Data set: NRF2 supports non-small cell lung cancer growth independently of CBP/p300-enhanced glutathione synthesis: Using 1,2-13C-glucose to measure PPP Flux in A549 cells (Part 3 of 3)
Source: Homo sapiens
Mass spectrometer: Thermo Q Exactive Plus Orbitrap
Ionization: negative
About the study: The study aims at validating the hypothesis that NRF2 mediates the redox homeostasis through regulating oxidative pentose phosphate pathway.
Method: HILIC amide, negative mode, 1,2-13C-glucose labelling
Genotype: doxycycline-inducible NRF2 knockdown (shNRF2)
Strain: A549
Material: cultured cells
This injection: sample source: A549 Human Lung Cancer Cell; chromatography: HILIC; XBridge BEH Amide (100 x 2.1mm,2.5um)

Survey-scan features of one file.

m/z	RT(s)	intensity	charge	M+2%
247.050	148	7.0e5	-	-
61.017	149	2.4e6	-	-
248.846	149	3.7e5	-	-
355.838	149	1.1e6	-	-
359.833	149	5.1e5	-	-
135.894	150	1.5e6	-	-
276.932	150	1.1e6	-	-
300.968	150	5.3e5	-	-
210.071	150	4.2e5	-	-
208.074	150	1.2e6	-	-
259.921	151	4.7e5	1	-
99.925	151	3.8e5	-	-
112.014	151	7.2e5	-	-
78.958	151	5.0e5	-	-
249.101	151	3.7e5	-	-
60.016	152	4.7e6	-	-
90.018	152	1.3e6	-	-
136.891	152	3.9e6	-	-
336.899	153	3.6e5	-	-
114.030	153	2.7e6	-	-
135.894	154	1.7e6	-	-
158.033	154	5.5e5	-	-
248.847	154	3.7e5	-	-
114.030	155	3.6e6	1	-
97.003	155	2.3e6	-	-
193.013	155	1.4e6	-	-
116.927	155	9.8e5	-	-
195.010	155	5.7e5	-	-
136.891	155	4.6e6	-	-
286.912	155	5.6e5	-	-
226.028	155	3.5e5	-	-
207.013	156	1.4e6	-	-
163.006	156	9.5e5	-	-
134.896	156	4.7e5	-	-
227.021	156	3.4e5	-	-
257.939	157	2.5e6	-	-
157.027	157	1.0e6	1	42
147.046	157	6.9e5	-	-
251.094	157	6.6e5	-	-
328.998	157	4.8e5	-	-
226.023	157	4.4e5	-	-
249.102	157	3.4e5	-	-
224.028	157	2.4e6	-	-
135.894	157	1.7e6	-	-
206.017	157	4.7e5	-	-
121.049	157	3.8e5	-	-
303.002	157	4.7e5	-	-
135.894	158	1.6e6	-	-
197.807	158	4.2e5	-	-
471.943	158	3.5e5	-	-
181.071	159	4.7e5	-	-
97.003	159	1.2e6	-	-
135.894	159	1.6e6	-	-
136.891	159	4.5e6	-	-
202.108	159	4.7e5	-	-
60.016	160	3.8e6	-	-
61.017	160	1.7e6	-	-
135.894	160	1.6e6	-	-
261.055	160	5.9e5	-	-
136.891	161	4.8e6	-	-
249.100	161	3.5e5	-	-
252.088	162	5.5e5	1	-
96.968	164	2.8e6	-	-
174.946	164	5.2e5	-	-
61.017	165	1.6e6	-	-
201.076	165	3.9e5	-	-
230.139	166	6.6e5	1	-
329.208	166	4.8e5	1	-
128.034	167	6.9e5	-	-
201.053	167	5.1e5	-	-
158.081	167	4.9e5	-	-
110.898	167	6.7e5	-	-
135.894	168	1.6e6	-	-
108.901	168	1.1e6	-	-
78.958	168	8.8e5	-	-
132.945	168	7.6e5	-	-
174.946	168	4.1e5	-	-
259.936	169	8.3e5	-	-
139.983	169	1.7e6	-	-
61.017	169	1.4e6	-	-
125.899	169	6.4e5	-	-
162.022	169	4.1e5	-	-
61.017	170	1.4e6	-	-
135.894	171	1.5e6	-	-
330.149	172	1.1e6	-	-
148.006	173	4.3e5	-	-
60.016	173	3.0e6	-	-
135.894	173	1.6e6	-	-
399.261	173	8.8e5	1	-
224.067	173	5.5e5	-	-
258.055	173	1.7e6	1	-
96.921	174	2.5e6	-	-
261.055	174	1.4e6	1	8
60.016	175	2.8e6	1	-
125.899	175	5.9e5	-	-
61.017	176	1.2e6	-	-
96.921	176	2.9e6	-	-
78.958	176	1.4e6	-	-
174.946	176	5.4e5	-	-
60.016	177	2.7e6	-	-
198.088	177	5.4e5	1	-
187.060	177	1.6e6	-	-
252.088	177	5.7e5	1	-
125.899	178	4.2e5	-	-
135.894	179	1.7e6	-	-
152.883	179	5.3e5	-	-
96.968	179	3.6e6	-	-
99.925	179	1.0e6	-	-
132.945	179	3.5e5	-	-
125.899	181	3.7e5	-	-
181.050	182	8.9e5	-	-
60.016	182	2.3e6	-	-
72.942	183	8.8e5	-	-
96.921	184	4.2e6	-	-
99.925	184	1.3e6	-	-
134.896	184	3.9e5	-	-
183.015	185	7.7e5	-	-
96.921	185	4.2e6	-	-
70.945	185	1.2e6	-	-
103.039	185	5.3e5	-	-
135.894	185	1.9e6	-	-
166.017	186	2.8e6	-	-
99.925	186	1.4e6	-	-
168.024	186	9.2e5	-	-
215.032	186	4.9e5	-	-
154.946	186	3.9e5	-	-
316.109	186	8.4e5	1	-
280.132	186	8.2e5	1	-
174.045	187	8.3e5	-	-
176.042	187	6.5e5	-	-
134.073	187	9.1e5	-	-
135.894	187	2.1e6	-	-
134.046	187	1.3e6	1	-
178.063	187	7.7e5	1	36
101.060	187	6.3e5	-	-
318.106	187	5.7e5	-	-
115.039	187	4.1e5	-	-
282.129	187	3.5e5	1	-
526.350	188	1.6e6	1	7
72.942	188	1.2e6	-	-
232.924	189	8.2e5	-	-
387.250	189	4.7e5	1	-
158.081	189	5.3e5	1	-
96.921	190	5.1e6	-	-
99.925	190	1.5e6	-	-
92.898	190	4.0e5	-	-
172.957	191	8.8e5	-	-
117.018	191	8.6e5	-	-
89.023	191	7.5e5	-	-
96.921	191	5.1e6	-	-
130.041	191	3.4e5	-	-
135.894	192	1.7e6	-	-
159.946	193	4.2e5	-	-
99.925	193	1.5e6	-	-
135.894	193	1.5e6	-	-
70.945	193	1.3e6	-	-
130.888	194	4.1e5	-	-
128.891	194	3.6e5	-	-
187.097	194	1.6e6	1	-
130.041	194	4.3e5	-	-
89.023	195	4.3e6	-	-
259.112	195	3.3e6	1	4
91.029	195	2.7e6	-	-
128.034	195	5.2e6	-	-
124.990	195	3.2e6	-	-
117.018	195	1.3e6	-	-
526.165	195	6.5e5	-	-
131.034	195	6.3e5	-	-
249.099	195	4.8e5	-	-
146.045	195	3.6e5	-	-
148.990	195	2.9e6	-	-
75.007	195	1.4e6	-	-
162.022	195	1.0e6	-	-
246.134	195	6.9e5	-	-
241.119	195	4.5e5	-	-
265.030	196	4.3e6	-	-
263.023	196	4.0e6	-	-
125.000	196	2.1e6	-	-
150.997	196	2.0e6	-	-
70.029	196	1.5e6	-	-
120.011	196	1.1e6	-	-
160.841	196	1.1e6	-	-
178.025	196	8.2e5	-	-
218.103	196	7.6e5	-	-
220.110	196	7.5e5	-	-
83.013	196	6.4e5	-	-
329.028	196	5.7e5	-	-
76.011	196	5.5e5	-	-
208.060	196	5.2e5	-	-
95.980	196	5.2e5	-	-
130.041	196	4.1e5	-	-
129.038	196	4.1e5	-	-
175.060	196	3.9e5	-	-
310.014	196	3.8e5	-	-
165.031	196	3.4e5	-	-
130.979	196	3.4e5	-	-
137.986	196	5.0e6	-	-
160.061	196	3.9e6	1	-
159.029	196	2.9e6	-	-
226.968	196	2.5e6	-	-
